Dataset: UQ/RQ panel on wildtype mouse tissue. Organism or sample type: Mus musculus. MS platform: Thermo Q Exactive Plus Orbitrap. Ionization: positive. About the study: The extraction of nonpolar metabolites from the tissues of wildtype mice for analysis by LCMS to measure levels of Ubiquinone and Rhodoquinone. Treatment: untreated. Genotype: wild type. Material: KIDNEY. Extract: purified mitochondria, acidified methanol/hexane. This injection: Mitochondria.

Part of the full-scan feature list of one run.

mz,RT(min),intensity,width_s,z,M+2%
826.572,11.25,4.0e4,2,-,-
870.549,11.25,3.5e4,4,-,-
875.737,11.25,3.4e4,2,-,-
927.536,11.25,4.6e4,2,-,-
831.574,11.25,4.8e4,6,-,-
771.600,11.25,4.0e4,1,-,-
852.545,11.25,4.0e4,2,-,-
800.531,11.25,3.3e4,1,-,-
773.540,11.25,3.4e4,1,-,-
908.606,11.26,4.1e4,21,-,-
869.542,11.27,3.2e4,1,-,-
950.509,11.27,4.6e4,7,-,-
852.557,11.27,4.3e4,4,-,-
861.534,11.27,6.5e4,14,-,-
817.732,11.28,7.7e4,9,-,-
773.515,11.28,4.1e4,3,-,-
868.446,11.28,3.9e4,3,-,-
772.531,11.28,7.6e4,6,-,-
852.541,11.28,4.6e4,1,1,-
914.595,11.28,3.6e4,1,-,-
846.558,11.29,3.4e4,2,-,-
846.545,11.29,3.4e4,2,-,-
831.554,11.29,4.8e4,3,-,-
606.551,11.29,3.9e4,13,-,-
869.548,11.29,3.3e4,2,-,-
899.743,11.29,3.7e4,2,-,-
862.528,11.29,3.3e4,3,-,-
890.574,11.30,6.6e4,1,-,-
874.475,11.30,4.9e4,3,-,-
908.491,11.30,3.3e4,4,-,-
758.669,11.31,6.4e4,2,-,-
868.454,11.32,4.5e4,3,-,-
793.718,11.32,3.8e4,1,-,-
894.540,11.32,4.1e4,2,-,-
702.547,11.32,4.1e4,5,-,-
773.511,11.32,3.5e4,1,-,-
798.534,11.32,4.7e4,3,-,-
738.506,11.32,3.5e4,1,-,-
846.546,11.32,3.4e4,3,-,-
890.603,11.33,8.8e4,7,-,-
